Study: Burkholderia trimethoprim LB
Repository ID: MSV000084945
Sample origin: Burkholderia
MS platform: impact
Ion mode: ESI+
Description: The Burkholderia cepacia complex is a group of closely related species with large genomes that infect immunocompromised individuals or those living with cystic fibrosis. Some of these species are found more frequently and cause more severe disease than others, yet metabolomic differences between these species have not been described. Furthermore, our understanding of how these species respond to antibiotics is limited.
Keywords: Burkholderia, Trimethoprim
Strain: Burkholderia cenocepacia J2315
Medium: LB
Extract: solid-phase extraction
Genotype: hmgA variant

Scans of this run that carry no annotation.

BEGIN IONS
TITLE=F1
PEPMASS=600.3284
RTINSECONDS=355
70.0656 379
116.0716 150
136.0771 138
217.1357 160
229.1571 161
230.1160 999
231.1189 110
245.1307 134
337.2267 153
600.3318 174
END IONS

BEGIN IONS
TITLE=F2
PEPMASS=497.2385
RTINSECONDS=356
70.0657 318
86.0971 108
116.0716 999
136.0766 249
230.0797 119
233.1326 70
247.1064 70
358.1395 63
376.1920 73
497.2436 74
END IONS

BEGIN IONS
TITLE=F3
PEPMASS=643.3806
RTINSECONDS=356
70.0659 978
86.0973 219
127.0881 239
155.0831 410
183.1512 598
211.1463 230
217.1360 383
229.1571 719
401.7664 229
643.3867 999
END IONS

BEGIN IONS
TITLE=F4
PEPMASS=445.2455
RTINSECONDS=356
70.0656 626
72.0813 176
136.0768 999
155.0829 275
217.1354 345
229.1567 711
235.1461 630
245.1304 233
263.1415 512
383.2320 387
END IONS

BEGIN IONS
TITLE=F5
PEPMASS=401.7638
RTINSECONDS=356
70.0656 534
86.0970 120
110.0722 280
166.0629 206
223.1570 138
229.1566 999
230.1602 112
234.1263 107
251.1523 395
364.2371 169
END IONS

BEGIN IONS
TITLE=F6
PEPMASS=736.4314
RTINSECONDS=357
70.0655 66
72.0808 26
116.0715 52
200.1412 44
213.1253 999
214.1281 110
215.1357 27
229.1567 52
312.1949 43
736.4346 107
END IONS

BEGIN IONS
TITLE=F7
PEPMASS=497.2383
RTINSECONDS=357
70.0657 348
86.0969 133
116.0716 999
136.0772 190
229.1568 82
230.0789 93
233.1322 78
244.1316 88
358.1401 73
497.2411 70
END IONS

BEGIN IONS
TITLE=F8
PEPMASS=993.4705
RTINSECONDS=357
229.1570 106
230.0787 102
233.1306 287
247.1064 101
261.1259 467
358.1395 396
376.1902 235
383.2329 195
505.2088 217
993.4764 999
END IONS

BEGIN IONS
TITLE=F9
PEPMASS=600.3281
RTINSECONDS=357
70.0656 463
116.0719 223
136.0770 193
183.1507 178
217.1360 298
229.1565 232
230.1158 999
245.1320 198
598.3181 172
600.3322 186
END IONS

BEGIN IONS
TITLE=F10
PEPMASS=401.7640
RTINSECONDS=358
70.0657 606
86.0970 160
110.0720 252
166.0624 218
223.1572 159
229.1565 999
230.1602 135
234.1261 148
251.1525 488
364.2373 180
END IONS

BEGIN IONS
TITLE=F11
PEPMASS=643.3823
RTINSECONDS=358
70.0655 605
86.0975 132
127.0875 224
155.0827 320
183.1507 511
211.1461 198
217.1353 343
229.1568 606
342.2416 146
643.3860 999
END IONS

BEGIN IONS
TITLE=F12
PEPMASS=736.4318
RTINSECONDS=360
70.0657 72
86.0965 31
116.0711 47
200.1412 56
211.1450 32
213.1249 999
214.1284 133
229.1567 77
312.1941 33
736.4330 105
END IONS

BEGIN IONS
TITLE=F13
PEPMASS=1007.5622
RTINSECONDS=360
229.1567 94
383.2321 874
384.2355 198
627.3551 264
628.3581 104
781.4683 101
889.4877 999
890.4914 553
891.4943 174
926.5051 205
END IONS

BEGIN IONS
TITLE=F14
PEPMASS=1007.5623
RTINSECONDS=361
383.2318 869
384.2340 163
627.3551 276
628.3572 93
781.4657 97
889.4869 999
890.4911 514
891.4943 170
926.5036 226
927.5082 107
END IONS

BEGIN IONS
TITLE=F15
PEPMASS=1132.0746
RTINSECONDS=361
383.2318 560
384.2346 130
440.2536 132
627.3554 200
628.3578 70
889.4875 999
890.4900 486
891.4943 149
934.4202 92
1128.6537 107
END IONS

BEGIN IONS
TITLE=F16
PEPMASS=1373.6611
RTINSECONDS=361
440.2540 118
441.2571 25
553.3384 17
889.4862 28
890.4934 16
934.4223 82
935.4265 39
1124.6429 15
1145.5195 15
1373.6669 999
END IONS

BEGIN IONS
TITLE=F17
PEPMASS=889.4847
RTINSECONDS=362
155.0825 117
217.1350 248
229.1562 621
245.1301 229
263.1407 228
286.1781 339
383.2320 949
384.2346 268
627.3546 127
889.4898 999
END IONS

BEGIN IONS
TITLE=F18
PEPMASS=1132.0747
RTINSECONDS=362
383.2316 544
384.2345 153
440.2535 127
627.3543 221
628.3563 82
889.4866 999
890.4891 541
891.4925 158
934.4186 100
1128.6537 138
END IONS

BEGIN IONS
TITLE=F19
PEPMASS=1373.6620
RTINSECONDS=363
229.1559 17
440.2534 107
441.2560 22
553.3398 19
889.4859 38
890.4923 32
934.4209 76
935.4254 39
1124.6459 24
1373.6682 999
END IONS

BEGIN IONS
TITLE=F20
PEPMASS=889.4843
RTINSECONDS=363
217.1349 240
229.1561 601
245.1299 224
263.1406 227
286.1779 329
360.1941 116
383.2318 917
384.2343 267
627.3544 131
889.4889 999
END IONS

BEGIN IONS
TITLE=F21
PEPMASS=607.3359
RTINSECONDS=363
70.0653 244
136.0768 98
183.1511 100
185.1660 94
213.0886 74
213.1617 86
230.1147 999
231.1188 117
337.2266 98
607.3369 215
END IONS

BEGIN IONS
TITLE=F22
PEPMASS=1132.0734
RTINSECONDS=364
383.2312 537
384.2341 120
440.2523 127
627.3541 196
628.3580 82
889.4853 999
890.4893 530
891.4926 138
1128.6506 253
1129.6494 109
END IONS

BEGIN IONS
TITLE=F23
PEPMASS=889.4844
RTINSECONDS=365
155.0823 119
217.1346 253
229.1558 620
245.1295 227
263.1404 234
286.1774 342
383.2314 938
384.2338 275
627.3533 135
889.4879 999
END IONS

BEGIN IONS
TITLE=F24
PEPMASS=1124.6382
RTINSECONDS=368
342.1820 104
344.1829 122
455.2665 150
583.3260 537
584.3287 181
781.4628 280
782.4657 128
926.5004 534
927.5029 269
1124.6385 999
END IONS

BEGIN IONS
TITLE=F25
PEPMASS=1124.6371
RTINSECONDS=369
342.1819 105
344.1824 125
455.2663 154
583.3253 566
584.3284 192
781.4626 323
782.4656 151
926.4999 635
927.5028 316
1124.6382 999
END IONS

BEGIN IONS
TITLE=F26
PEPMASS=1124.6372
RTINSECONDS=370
342.1818 114
344.1823 132
455.2658 162
583.3250 604
584.3281 204
781.4623 395
782.4653 178
926.4997 743
927.5025 390
1124.6385 999
END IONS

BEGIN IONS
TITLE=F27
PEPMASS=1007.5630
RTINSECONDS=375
213.1238 153
383.2293 806
384.2318 201
627.3501 242
781.4593 130
889.4807 999
890.4853 568
891.4855 175
926.4985 276
927.4984 121
END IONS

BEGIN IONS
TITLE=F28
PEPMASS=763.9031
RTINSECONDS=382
70.0650 98
147.0770 105
217.1326 52
229.1545 70
230.1147 68
244.1294 999
245.1315 167
365.2192 87
656.3240 50
763.8987 397
END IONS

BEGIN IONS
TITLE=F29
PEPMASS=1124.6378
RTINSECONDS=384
342.1825 91
344.1839 101
455.2673 121
583.3265 397
584.3298 130
781.4639 186
782.4665 82
926.5015 389
927.5042 202
1124.6401 999
END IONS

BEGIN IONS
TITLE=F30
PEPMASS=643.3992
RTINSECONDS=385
70.0653 156
147.0772 181
169.1346 93
197.1292 70
226.1192 131
244.1302 999
245.1334 125
325.1888 166
553.3375 149
643.3990 245
END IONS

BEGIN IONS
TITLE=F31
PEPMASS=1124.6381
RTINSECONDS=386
342.1831 123
344.1833 134
455.2678 161
583.3270 518
584.3299 165
781.4647 216
782.4680 100
926.5021 411
927.5048 218
1124.6395 999
END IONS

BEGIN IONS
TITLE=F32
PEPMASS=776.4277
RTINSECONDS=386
70.0649 134
215.1404 125
229.1556 184
230.1144 194
245.1145 999
246.1179 118
530.2991 162
725.4212 313
774.4218 341
776.4276 591
END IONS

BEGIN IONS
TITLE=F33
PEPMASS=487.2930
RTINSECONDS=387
70.0654 447
105.0706 184
132.0814 771
188.1445 939
215.1403 906
229.1351 432
245.1666 376
273.1608 325
374.2089 169
487.2944 999
END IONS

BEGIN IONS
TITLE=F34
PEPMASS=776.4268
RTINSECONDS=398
70.0651 85
230.1136 137
245.1134 999
246.1169 115
296.1976 111
331.1617 97
583.3236 140
725.4194 317
726.4226 122
776.4250 369
END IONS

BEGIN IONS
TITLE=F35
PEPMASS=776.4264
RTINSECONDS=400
70.0651 90
230.1139 132
245.1136 999
246.1170 112
296.1974 102
331.1616 114
583.3248 143
725.4193 334
726.4231 125
776.4256 333
END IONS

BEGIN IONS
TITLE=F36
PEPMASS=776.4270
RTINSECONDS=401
70.0650 93
230.1146 137
245.1138 999
246.1169 107
296.1976 106
331.1623 103
583.3260 136
725.4202 290
726.4230 119
776.4260 356
END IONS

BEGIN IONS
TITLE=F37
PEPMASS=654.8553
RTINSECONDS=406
70.0655 360
110.0722 185
116.0715 280
183.1508 294
211.1462 222
229.1563 309
245.1164 202
652.8457 208
653.3487 195
654.8582 999
END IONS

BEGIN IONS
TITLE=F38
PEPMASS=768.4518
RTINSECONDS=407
70.0658 115
211.1459 139
215.1412 114
226.1206 149
229.1573 153
244.1327 195
263.1411 128
340.1649 195
453.2502 107
768.4566 999
END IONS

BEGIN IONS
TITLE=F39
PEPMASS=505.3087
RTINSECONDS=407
70.0657 426
72.0817 110
86.0972 183
120.0824 171
171.1505 149
199.1456 124
229.1569 999
230.1600 154
244.1317 184
342.1837 126
END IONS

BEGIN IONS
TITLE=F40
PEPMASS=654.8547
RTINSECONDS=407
70.0657 350
110.0721 178
116.0717 239
136.0777 175
183.1509 237
211.1459 184
229.1577 259
652.8448 163
653.3464 184
654.8585 999
END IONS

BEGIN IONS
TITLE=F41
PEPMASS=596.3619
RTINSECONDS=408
70.0653 194
147.0776 188
244.1308 999
245.1317 182
342.1847 86
441.2533 110
497.2950 163
497.7953 77
553.3381 127
554.3372 122
END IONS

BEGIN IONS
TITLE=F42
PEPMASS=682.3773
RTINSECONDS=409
70.0653 187
116.0713 73
147.0774 185
217.1353 73
226.1567 120
227.1048 64
229.1559 84
244.1308 999
245.1337 183
682.3807 313
END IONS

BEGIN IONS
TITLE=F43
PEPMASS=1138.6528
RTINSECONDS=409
342.1839 93
455.2698 88
583.3262 184
584.3293 76
827.4342 176
828.4385 87
894.5533 62
940.5194 150
941.5220 78
1138.6566 999
END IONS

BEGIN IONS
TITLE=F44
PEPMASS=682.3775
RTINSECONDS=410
70.0655 174
116.0713 71
147.0770 173
217.1346 76
226.1566 122
227.1045 48
229.1562 72
244.1306 999
245.1327 134
682.3790 302
END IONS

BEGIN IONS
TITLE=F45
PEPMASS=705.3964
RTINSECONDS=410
70.0655 195
183.1507 72
213.0869 72
229.1558 181
230.1146 999
231.1184 101
244.1305 85
310.2142 88
337.2245 65
705.3968 306
END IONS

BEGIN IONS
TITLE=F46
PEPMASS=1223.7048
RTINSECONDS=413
342.1810 75
344.1832 61
455.2659 82
583.3246 202
584.3283 58
880.5294 144
881.5333 75
926.4980 270
927.5005 129
1223.7041 999
END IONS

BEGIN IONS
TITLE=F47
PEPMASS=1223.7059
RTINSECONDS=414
342.1817 76
344.1830 65
455.2667 81
583.3245 200
584.3288 70
880.5283 148
881.5334 63
926.4979 252
927.4991 122
1223.7051 999
END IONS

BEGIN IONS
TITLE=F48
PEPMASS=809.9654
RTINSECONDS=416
70.0650 86
215.1396 137
229.1554 165
244.1297 122
245.1174 64
263.1402 224
360.1923 999
361.1959 203
807.4644 64
809.9604 289
END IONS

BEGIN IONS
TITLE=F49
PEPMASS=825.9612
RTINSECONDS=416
227.1028 326
230.1142 241
244.1294 171
296.1981 165
331.1620 164
344.1815 955
583.3259 182
725.4192 576
726.4219 192
825.9597 999
END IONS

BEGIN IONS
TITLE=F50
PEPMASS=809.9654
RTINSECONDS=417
70.0651 54
215.1399 122
229.1548 129
244.1299 55
263.1397 192
360.1926 999
361.1957 211
383.2288 73
807.4675 55
809.9610 323
END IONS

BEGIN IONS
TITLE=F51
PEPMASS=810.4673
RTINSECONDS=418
70.0648 57
200.1392 36
215.1395 82
229.1545 116
263.1390 230
264.1434 39
360.1914 999
361.1943 213
383.2287 71
810.4620 263
END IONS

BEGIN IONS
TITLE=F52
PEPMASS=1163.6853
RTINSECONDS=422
244.1301 303
310.2135 90
423.2980 59
440.2521 197
553.3369 63
611.3572 76
724.4409 147
725.4442 62
920.5629 91
1163.6857 999
END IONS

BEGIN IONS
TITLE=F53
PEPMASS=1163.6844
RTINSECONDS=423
244.1304 335
245.1316 52
310.2139 73
440.2530 171
553.3376 65
611.3582 65
724.4420 131
725.4456 69
920.5641 76
1163.6874 999
END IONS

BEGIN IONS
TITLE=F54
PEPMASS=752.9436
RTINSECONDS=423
70.0652 115
211.1448 78
229.1559 126
230.1147 232
244.1293 60
263.1407 300
360.1936 999
361.1977 238
751.4387 77
752.9432 252
END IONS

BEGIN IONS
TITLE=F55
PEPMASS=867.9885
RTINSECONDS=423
70.0649 135
197.1289 76
229.1562 65
230.1142 999
231.1181 116
245.1154 72
337.2249 86
365.2209 65
473.2774 116
867.9877 608
END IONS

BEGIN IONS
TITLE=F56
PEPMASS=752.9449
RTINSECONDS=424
70.0653 132
183.1491 53
211.1448 66
229.1559 124
230.1141 180
244.1297 47
263.1400 284
360.1924 999
361.1963 175
752.9417 244
END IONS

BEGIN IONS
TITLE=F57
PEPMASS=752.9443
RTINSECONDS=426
70.0650 137
211.1449 49
215.1397 57
229.1542 124
230.1139 146
245.1247 40
263.1393 317
360.1921 999
361.1962 222
752.9412 254
END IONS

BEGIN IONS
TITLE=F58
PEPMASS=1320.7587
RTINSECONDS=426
296.1971 31
395.2654 32
492.3183 29
583.3238 43
849.5240 29
926.4977 179
927.4998 86
977.5814 65
978.5847 33
1320.7554 999
END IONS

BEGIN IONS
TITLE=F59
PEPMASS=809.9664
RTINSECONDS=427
70.0650 26
200.1393 30
228.1344 23
263.1392 190
264.1425 29
360.1921 999
361.1953 213
362.1979 27
459.2601 43
809.9626 182
END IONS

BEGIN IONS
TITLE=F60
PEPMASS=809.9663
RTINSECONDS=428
70.0651 28
200.1398 31
228.1356 23
263.1395 210
264.1429 32
360.1924 999
361.1958 210
362.1983 27
459.2614 42
809.9640 154
END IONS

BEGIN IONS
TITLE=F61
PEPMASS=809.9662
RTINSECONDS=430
70.0650 24
200.1399 34
263.1398 203
264.1431 32
360.1928 999
361.1960 201
362.1992 26
459.2621 44
638.3533 25
809.9643 142
END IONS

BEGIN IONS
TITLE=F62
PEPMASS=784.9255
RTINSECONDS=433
70.0649 116
229.1551 999
230.1135 57
230.1580 155
245.1142 97
360.1940 53
473.2772 49
781.4587 76
782.4468 72
784.9240 245
END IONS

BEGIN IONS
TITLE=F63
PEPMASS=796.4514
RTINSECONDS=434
70.0650 148
155.0820 66
215.1390 999
216.1416 106
229.1550 137
230.1139 75
245.1142 154
316.1868 114
739.4123 127
796.4472 523
END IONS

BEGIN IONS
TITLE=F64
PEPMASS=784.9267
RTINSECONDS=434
70.0649 129
183.1487 55
229.1550 999
230.1140 66
230.1589 117
245.1146 99
360.1929 83
781.4575 53
782.4511 71
784.9244 221
END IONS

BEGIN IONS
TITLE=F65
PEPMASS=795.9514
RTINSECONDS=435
70.0651 121
215.1391 999
216.1424 112
229.1547 129
230.1139 68
245.1133 120
316.1863 86
739.4124 151
740.4202 67
795.9462 590
END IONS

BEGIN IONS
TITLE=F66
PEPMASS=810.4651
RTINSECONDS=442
70.0652 62
229.1560 74
245.1142 69
263.1410 210
360.1943 999
361.1980 228
807.4499 73
807.9564 121
808.4524 64
810.4662 197
END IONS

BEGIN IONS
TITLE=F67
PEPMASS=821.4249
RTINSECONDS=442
70.0657 298
155.0827 163
183.1503 260
213.0880 153
230.1147 835
245.1256 184
337.2258 321
365.2208 182
429.2166 180
821.4241 999
END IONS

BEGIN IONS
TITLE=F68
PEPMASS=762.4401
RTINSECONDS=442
70.0656 330
147.0771 142
229.1563 811
244.1308 999
245.1179 342
321.1580 208
383.2327 439
760.4422 163
760.9159 216
762.4402 778
END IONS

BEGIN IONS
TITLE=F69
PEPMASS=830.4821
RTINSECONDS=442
70.0656 69
229.1561 59
245.1149 999
246.1175 117
325.1903 59
424.2574 80
583.3268 59
827.4362 125
828.4385 88
830.4861 481
END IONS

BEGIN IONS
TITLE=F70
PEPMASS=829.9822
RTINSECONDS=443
70.0656 84
229.1559 49
245.1146 999
246.1178 113
325.1905 52
424.2590 81
583.3278 67
827.4368 143
828.4370 75
829.9851 489
END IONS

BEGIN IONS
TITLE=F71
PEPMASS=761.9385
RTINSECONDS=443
70.0657 238
226.1205 131
229.1559 642
244.1310 999
245.1158 207
321.1594 220
325.1902 150
383.2313 422
759.4402 232
761.9420 916
END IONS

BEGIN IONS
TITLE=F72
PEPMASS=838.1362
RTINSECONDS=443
70.0654 112
226.1207 55
229.1566 88
245.1148 999
246.1189 114
340.1644 63
455.2687 56
583.3280 80
653.3665 99
838.1388 609
END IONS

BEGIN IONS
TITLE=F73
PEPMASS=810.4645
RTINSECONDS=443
70.0654 103
229.1565 86
245.1156 89
263.1411 242
360.1941 999
361.1975 196
807.4441 96
807.9556 123
808.4542 80
810.4642 245
END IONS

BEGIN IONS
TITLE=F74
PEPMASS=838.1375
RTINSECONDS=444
70.0652 94
229.1553 67
245.1138 999
246.1175 127
342.1833 63
453.2456 65
583.3250 95
653.3642 100
827.4302 72
838.1364 581
END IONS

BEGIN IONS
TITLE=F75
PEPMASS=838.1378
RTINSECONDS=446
70.0652 69
245.1134 999
246.1164 109
340.1629 64
342.1810 64
453.2468 59
583.3237 93
653.3602 99
827.4323 68
838.1347 514
END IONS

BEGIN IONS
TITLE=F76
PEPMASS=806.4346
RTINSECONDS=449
70.0648 158
183.1499 66
213.0870 64
229.1547 72
230.1138 999
231.1176 126
245.1148 78
360.1922 83
611.3567 94
806.4316 449
END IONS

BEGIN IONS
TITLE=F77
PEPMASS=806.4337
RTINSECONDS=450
70.0649 122
155.0809 51
183.1499 52
230.1138 999
231.1168 127
245.1172 52
337.2239 72
365.2172 70
611.3541 76
806.4336 433
END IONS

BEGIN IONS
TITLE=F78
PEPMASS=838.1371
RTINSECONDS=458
70.0649 78
245.1138 999
246.1177 113
340.1620 78
342.1827 71
453.2467 73
455.2662 62
583.3245 103
653.3622 114
838.1348 541
END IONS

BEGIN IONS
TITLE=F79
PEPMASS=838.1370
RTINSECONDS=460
70.0647 85
245.1133 999
246.1168 117
340.1633 66
342.1826 74
453.2454 57
455.2645 69
583.3253 102
653.3624 106
838.1334 578
END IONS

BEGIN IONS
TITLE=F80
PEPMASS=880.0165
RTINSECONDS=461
70.0652 105
227.1026 300
245.1134 274
344.1813 999
345.1846 163
424.2549 94
583.3215 128
832.5269 194
878.4841 103
880.0129 902
END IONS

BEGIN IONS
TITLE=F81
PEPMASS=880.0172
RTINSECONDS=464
227.1029 282
245.1138 179
310.2139 93
344.1823 999
345.1852 148
424.2562 88
583.3254 139
832.5298 193
833.5311 99
880.0144 926
END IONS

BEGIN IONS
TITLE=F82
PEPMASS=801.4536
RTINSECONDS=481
70.0648 146
229.1543 101
245.1134 227
263.1381 252
344.1806 227
360.1915 999
361.1939 212
696.3990 111
799.4542 208
801.4481 201
END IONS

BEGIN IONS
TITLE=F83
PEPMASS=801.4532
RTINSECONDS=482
70.0652 117
245.1133 215
263.1388 203
344.1822 208
360.1922 999
361.1956 230
671.4133 106
799.4578 176
799.7966 112
801.4497 182
END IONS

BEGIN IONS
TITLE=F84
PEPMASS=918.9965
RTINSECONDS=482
199.1086 62
227.1024 293
245.1135 137
344.1815 999
345.1843 200
472.2397 64
583.3253 68
910.4827 116
911.4885 73
918.9919 861
END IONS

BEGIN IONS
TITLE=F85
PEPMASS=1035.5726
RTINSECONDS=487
229.1558 85
245.1136 999
246.1170 115
344.1828 246
583.3252 173
638.3549 76
827.4295 170
828.4360 80
1032.6074 127
1035.5723 972
END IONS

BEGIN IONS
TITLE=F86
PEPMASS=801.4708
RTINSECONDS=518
211.1439 87
229.1545 999
230.1583 118
250.1184 300
363.2023 532
364.2065 92
439.2913 208
460.2550 159
573.3400 121
801.4813 150
END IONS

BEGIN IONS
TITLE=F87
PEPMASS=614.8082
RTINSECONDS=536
70.0648 70
116.0704 36
176.0530 999
177.0558 107
204.0482 424
205.0508 42
229.1552 68
245.1142 123
342.1809 44
455.2651 37
END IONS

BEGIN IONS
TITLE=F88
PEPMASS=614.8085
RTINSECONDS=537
70.0647 112
176.0526 999
177.0556 95
178.0493 52
204.0479 448
205.0511 63
229.1543 82
245.1136 144
455.2633 56
583.3217 60
END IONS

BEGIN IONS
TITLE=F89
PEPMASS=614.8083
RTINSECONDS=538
70.0644 63
120.0815 59
176.0526 999
177.0557 110
204.0474 433
205.0489 49
211.1426 36
229.1539 78
245.1137 118
342.1815 46
END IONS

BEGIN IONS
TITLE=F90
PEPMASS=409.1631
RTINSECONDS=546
70.0644 63
106.9981 128
116.0699 47
299.9633 57
360.9922 148
409.1612 999
END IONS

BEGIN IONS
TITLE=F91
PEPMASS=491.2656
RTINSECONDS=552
229.1564 118
382.2959 248
390.2621 579
418.2578 999
434.2205 171
460.2019 171
462.2448 250
472.2915 302
END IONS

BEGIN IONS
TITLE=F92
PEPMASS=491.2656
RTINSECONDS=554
70.0647 144
382.2967 366
390.2610 511
418.2571 999
434.2212 207
460.1991 225
462.2462 256
472.2909 339
END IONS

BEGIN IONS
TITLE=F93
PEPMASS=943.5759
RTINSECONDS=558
90.0547 96
337.2369 70
350.2687 94
382.2947 675
383.2981 152
422.2544 39
454.2791 39
472.2899 999
473.2934 260
474.2959 38
END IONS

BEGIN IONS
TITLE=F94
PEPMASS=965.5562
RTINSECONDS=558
390.2611 34
418.2563 189
419.2604 41
462.2458 69
494.2717 999
495.2755 251
496.2775 41
END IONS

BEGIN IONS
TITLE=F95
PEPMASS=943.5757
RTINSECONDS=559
90.0549 101
337.2379 82
350.2696 125
382.2957 780
383.2990 184
408.2756 40
422.2543 46
454.2808 48
472.2904 999
473.2936 251
END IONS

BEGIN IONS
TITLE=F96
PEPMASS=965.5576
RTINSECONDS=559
390.2617 38
418.2565 181
419.2603 43
462.2462 74
494.2721 999
495.2759 264
496.2793 37
END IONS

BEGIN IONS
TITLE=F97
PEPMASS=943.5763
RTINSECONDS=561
90.0548 81
337.2376 68
350.2690 105
382.2950 674
383.2985 156
422.2540 37
454.2802 36
472.2902 999
473.2935 259
474.2958 39
END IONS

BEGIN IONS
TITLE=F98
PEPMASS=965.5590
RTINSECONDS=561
390.2626 41
418.2567 187
419.2599 44
462.2452 64
463.2499 23
494.2721 999
495.2759 244
496.2778 40
END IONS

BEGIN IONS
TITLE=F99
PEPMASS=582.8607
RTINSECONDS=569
376.2601 78
395.2329 999
395.7339 475
396.2352 117
396.7352 20
397.2323 25
404.2382 477
404.7397 217
405.2416 73
582.8575 591
END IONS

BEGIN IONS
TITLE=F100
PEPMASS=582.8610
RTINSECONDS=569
376.2588 81
395.2324 999
395.7339 453
396.2354 154
396.7351 28
404.2383 429
404.7394 195
405.2422 52
582.8577 574
END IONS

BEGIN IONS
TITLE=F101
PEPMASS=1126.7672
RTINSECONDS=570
376.2589 999
377.2621 215
378.2659 24
394.2696 22
751.5101 202
752.5127 99
753.5166 23
END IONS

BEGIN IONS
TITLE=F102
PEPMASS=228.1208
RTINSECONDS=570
140.0383 222
158.0477 172
208.1069 516
217.1135 999
226.1214 119
END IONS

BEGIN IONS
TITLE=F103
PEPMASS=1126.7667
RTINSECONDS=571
376.2595 999
377.2626 216
378.2655 24
394.2704 24
751.5110 217
752.5141 99
753.5165 23
END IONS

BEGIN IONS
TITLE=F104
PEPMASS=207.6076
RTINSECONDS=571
140.0369 222
158.0495 172
207.6069 999
END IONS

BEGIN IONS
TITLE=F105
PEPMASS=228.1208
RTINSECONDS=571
140.0385 220
192.0903 151
208.1079 571
217.1134 999
END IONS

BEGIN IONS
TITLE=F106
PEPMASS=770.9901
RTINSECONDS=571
376.2595 221
377.2625 72
393.2858 123
394.2884 44
395.2329 85
395.7350 44
398.2411 999
399.2447 81
404.2393 44
582.8588 61
END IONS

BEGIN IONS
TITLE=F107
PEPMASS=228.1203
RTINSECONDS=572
140.0387 437
158.0488 227
208.1081 413
217.1137 999
END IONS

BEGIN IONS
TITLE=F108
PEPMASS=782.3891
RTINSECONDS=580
229.1541 170
255.1120 141
283.1070 999
284.1101 154
303.1126 392
344.1749 227
372.1697 155
383.2303 126
665.3279 136
782.3840 263
END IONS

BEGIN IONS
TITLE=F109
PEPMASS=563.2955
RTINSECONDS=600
70.0653 29
344.1798 25
370.2354 35
398.2306 51
459.2833 73
487.2792 105
563.2936 999
END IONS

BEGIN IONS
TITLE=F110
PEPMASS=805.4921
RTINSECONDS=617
406.2550 95
422.2210 999
423.2249 222
424.2276 34
805.4865 401
END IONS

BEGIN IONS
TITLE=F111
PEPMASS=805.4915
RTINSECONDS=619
406.2563 84
422.2211 999
423.2252 225
424.2283 35
805.4876 379
END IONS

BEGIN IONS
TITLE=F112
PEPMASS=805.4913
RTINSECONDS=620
406.2559 125
407.2595 27
422.2217 999
423.2266 235
424.2275 43
805.4876 397
END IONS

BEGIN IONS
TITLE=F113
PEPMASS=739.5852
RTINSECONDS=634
90.0545 397
334.2728 48
352.2841 148
353.2879 31
370.2941 999
371.2976 220
372.3023 27
END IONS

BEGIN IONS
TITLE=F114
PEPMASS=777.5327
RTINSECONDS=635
390.2308 26
392.2755 58
406.2561 105
407.2579 43
408.2414 999
409.2443 205
410.2475 32
777.5256 337
END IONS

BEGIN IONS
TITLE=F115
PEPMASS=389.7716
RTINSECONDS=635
90.0548 999
370.2939 915
END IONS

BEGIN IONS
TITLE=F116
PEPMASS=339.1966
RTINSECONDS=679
85.1001 443
95.0852 576
120.0807 670
155.1441 727
166.0856 963
210.1170 892
228.1274 999
246.1369 885
255.1121 512
339.1949 425
END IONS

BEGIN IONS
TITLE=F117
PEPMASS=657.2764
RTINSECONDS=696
609.2718 54
610.2785 551
611.2812 202
657.2728 999
END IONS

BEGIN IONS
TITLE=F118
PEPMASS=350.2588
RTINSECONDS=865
103.0220 89
112.0277 634
131.0013 448
149.0123 96
223.0482 134
231.1424 499
295.1939 208
313.2053 130
331.2155 106
350.2575 999
END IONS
